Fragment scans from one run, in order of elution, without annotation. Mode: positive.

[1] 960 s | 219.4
Very strong [70-100%]: 219.4 | Medium [10-30%]: 83.0; 88.2; 173.5 | Weak [0-10%]: 57.1; 65.0; 70.1; 85.3; 89.2; 91.9; 96.6; 106.2; 107.2; 108.6; 130.9; 134.5; 138.1; 151.1; 178.3; 201.4; 219.4; 219.4

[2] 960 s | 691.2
Very strong [70-100%]: 482.9 | Strong [30-70%]: 483.9; 501.0 | Medium [10-30%]: 216.4; 266.5; 284.6; 502.0 | Weak [0-10%]: 81.2; 95.2; 97.2; 109.2; 173.5; 254.5; 267.6; 285.6; 464.9; 465.9; 673.2

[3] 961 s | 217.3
Very strong [70-100%]: 217.3 | Medium [10-30%]: 81.0 | Weak [0-10%]: 55.8; 56.3; 58.7; 58.9; 61.0; 63.5; 65.8; 67.6; 78.0; 91.1; 107.7; 108.3; 125.6; 131.1; 146.8; 146.8; 146.9; 173.5; 179.4; 192.7

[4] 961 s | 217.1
Very strong [70-100%]: 217.3 | Medium [10-30%]: 81.0; 173.5 | Weak [0-10%]: 56.6; 56.9; 60.5; 62.0; 65.4; 70.0; 72.3; 73.2; 91.1; 92.5; 96.8; 113.4; 126.4; 169.4

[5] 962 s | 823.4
Very strong [70-100%]: 173.5 | Strong [30-70%]: 173.5; 313.6; 314.6 | Medium [10-30%]: 178.6; 215.1; 279.1; 323.6; 357.5; 562.0; 563.0; 680.8 | Weak [0-10%]: 90.5; 105.1; 106.2; 115.0; 118.1; 122.4; 123.5; 134.2; 136.3; 191.4

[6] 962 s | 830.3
Very strong [70-100%]: 604.1; 605.1 | Strong [30-70%]: 291.5; 830.3 | Medium [10-30%]: 146.8; 173.5; 191.0; 203.3; 209.1; 232.6; 309.6; 366.6 | Weak [0-10%]: 99.4; 125.3; 146.8; 146.9; 170.0; 201.4; 202.8; 245.5; 273.2; 370.1

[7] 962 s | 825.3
Very strong [70-100%]: 564.0; 565.0 | Strong [30-70%]: 173.5; 313.6 | Medium [10-30%]: 251.4; 314.6; 325.6 | Weak [0-10%]: 95.2; 137.8; 141.2; 155.3; 172.5; 193.4; 252.5; 281.7; 326.6; 331.4; 352.1; 424.9; 475.4; 550.7; 554.5

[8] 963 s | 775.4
Very strong [70-100%]: 313.6; 314.6; 580.1 | Strong [30-70%]: 173.5; 315.6; 339.6; 340.6; 341.6; 579.1 | Medium [10-30%]: 173.5; 173.6; 380.5; 581.1 | Weak [0-10%]: 89.1; 95.2; 132.9; 136.4; 154.4; 186.5; 341.5

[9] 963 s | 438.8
Very strong [70-100%]: 239.4; 357.5 | Strong [30-70%]: 89.1; 133.2; 398.6 | Weak [0-10%]: 130.2; 134.2; 151.2; 173.5; 177.3; 195.3; 240.4; 421.8

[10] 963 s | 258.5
Very strong [70-100%]: 258.5 | Strong [30-70%]: 58.1 | Medium [10-30%]: 81.0 | Weak [0-10%]: 57.1; 59.4; 62.1; 65.6; 89.7; 91.1; 107.4; 131.6; 146.9; 173.5; 178.5; 189.3; 196.5; 226.7; 240.5; 258.5

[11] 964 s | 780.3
Very strong [70-100%]: 780.3 | Medium [10-30%]: 497.8; 713.2 | Weak [0-10%]: 86.7; 86.7; 86.8; 97.1; 173.5; 243.3; 313.6; 475.8; 498.8; 523.8; 524.8

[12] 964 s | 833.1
Very strong [70-100%]: 355.4 | Strong [30-70%]: 299.4; 356.4; 589.1; 590.1 | Medium [10-30%]: 91.1; 149.2; 167.2; 173.5; 221.3; 225.3; 239.3; 281.3; 285.3; 300.4; 357.5; 359.4; 415.4; 425.6; 588.0; 815.3; 816.3

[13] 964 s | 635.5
Very strong [70-100%]: 227.2 | Strong [30-70%]: 159.1; 173.5 | Medium [10-30%]: 91.1; 363.3; 431.3 | Weak [0-10%]: 77.0; 82.3; 82.5; 88.4; 94.0; 106.8; 111.5; 129.5; 173.5; 198.7; 206.6; 295.2; 312.5

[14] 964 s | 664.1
Very strong [70-100%]: 495.8 | Strong [30-70%]: 173.5; 173.5; 439.6; 496.8; 551.9; 608.0; 664.1 | Medium [10-30%]: 266.2; 383.5; 440.6; 552.9; 609.0 | Weak [0-10%]: 98.9; 118.1; 120.5; 130.1; 227.2; 256.2; 576.4; 586.0; 664.0

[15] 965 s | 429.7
Very strong [70-100%]: 429.7 | Medium [10-30%]: 173.5; 311.6; 388.7 | Weak [0-10%]: 65.5; 83.7; 105.2; 122.2; 223.8; 264.2; 310.6; 332.0; 358.3; 413.7; 429.7; 429.8

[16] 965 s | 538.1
Very strong [70-100%]: 282.6 | Strong [30-70%]: 281.6; 299.6; 538.1 | Medium [10-30%]: 283.6 | Weak [0-10%]: 300.6

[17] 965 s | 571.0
Very strong [70-100%]: 89.1; 133.2; 371.6 | Medium [10-30%]: 173.5; 177.3; 372.6; 571.0 | Weak [0-10%]: 87.1; 130.2; 134.2; 183.4; 221.4; 261.0; 283.5; 283.6; 300.6; 327.5; 485.6; 540.1; 547.3; 554.0; 571.0

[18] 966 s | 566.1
Very strong [70-100%]: 282.6; 310.6 | Strong [30-70%]: 281.6; 299.6; 309.6; 327.7; 566.1 | Medium [10-30%]: 283.6; 311.6 | Weak [0-10%]: 227.2; 300.6; 328.7

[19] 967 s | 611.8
Very strong [70-100%]: 355.4; 356.4 | Strong [30-70%]: 114.2; 239.3; 357.4; 567.1; 611.8 | Medium [10-30%]: 91.1; 167.2; 173.5; 240.3; 282.6; 283.6; 285.3; 286.3; 299.4; 300.4; 301.4; 310.6; 311.6; 420.4; 539.1

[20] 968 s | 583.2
Very strong [70-100%]: 282.6; 538.1 | Strong [30-70%]: 281.6; 299.6; 539.1 | Medium [10-30%]: 283.6 | Weak [0-10%]: 173.5; 173.5; 300.6

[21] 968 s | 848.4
Very strong [70-100%]: 781.3 | Strong [30-70%]: 780.3 | Medium [10-30%]: 173.5; 497.8 | Weak [0-10%]: 313.6; 498.8; 523.8; 524.8; 713.2; 803.3

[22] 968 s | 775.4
Very strong [70-100%]: 313.6; 339.6; 578.1 | Strong [30-70%]: 579.1 | Medium [10-30%]: 314.6; 340.6 | Weak [0-10%]: 95.2; 97.2; 109.2; 121.2; 123.2; 239.5; 265.5

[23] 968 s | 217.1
Very strong [70-100%]: 217.3 | Strong [30-70%]: 81.0 | Medium [10-30%]: 91.1 | Weak [0-10%]: 54.6; 76.1; 81.5; 87.8; 114.8; 115.8; 121.2; 128.5; 129.0; 135.1; 146.3; 146.8; 155.8; 173.5; 197.7

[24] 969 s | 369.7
Very strong [70-100%]: 324.6; 369.7; 369.8; 369.8 | Strong [30-70%]: 173.5 | Medium [10-30%]: 325.7; 369.6 | Weak [0-10%]: 62.7; 69.7; 81.1; 91.1; 103.6; 104.5; 108.1; 109.5; 113.0; 119.2; 222.6; 237.1; 308.6; 310.2; 369.7

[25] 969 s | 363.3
Very strong [70-100%]: 91.1 | Strong [30-70%]: 159.1 | Medium [10-30%]: 89.1; 227.2 | Weak [0-10%]: 81.0; 133.2; 151.2; 173.5; 195.3

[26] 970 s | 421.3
Very strong [70-100%]: 81.0; 91.1; 217.1 | Strong [30-70%]: 159.1; 227.2 | Weak [0-10%]: 70.0; 74.0; 79.6; 89.1; 97.2; 117.6; 133.2; 146.8; 146.9; 173.5; 215.1; 237.7; 239.4; 341.6; 418.7; 421.6; 421.6

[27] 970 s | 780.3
Very strong [70-100%]: 780.3 | Medium [10-30%]: 497.8 | Weak [0-10%]: 86.7; 86.7; 86.8; 313.6; 498.8; 523.8; 524.8; 780.5; 780.5

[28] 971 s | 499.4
Very strong [70-100%]: 227.2 | Strong [30-70%]: 91.1; 159.1 | Weak [0-10%]: 173.5; 228.2; 295.2; 363.3

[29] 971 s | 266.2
Very strong [70-100%]: 130.1 | Strong [30-70%]: 63.0; 225.4 | Medium [10-30%]: 91.1; 100.2; 210.4; 266.5 | Weak [0-10%]: 66.8; 68.6; 73.6; 74.9; 76.9; 81.8; 82.9; 89.1; 151.5; 171.2; 173.5; 188.7; 194.2; 198.2; 230.2

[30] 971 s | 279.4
Very strong [70-100%]: 220.3 | Strong [30-70%]: 173.5; 219.3 | Medium [10-30%]: 57.4; 59.9; 62.9; 63.5; 71.1; 82.5; 92.6; 92.8; 99.0; 102.2; 119.2; 123.2; 146.8; 146.8; 279.7

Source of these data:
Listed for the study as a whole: Synechococcus, environmental samples
MS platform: Orbitrap ID-X
This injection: extract: PPL solid-phase extraction; method: Orbitrap ID-X, positive mode, MS2
Study: DOM Interlab-LCMS 2021 - lab13
Tags: DOM, Interlab study
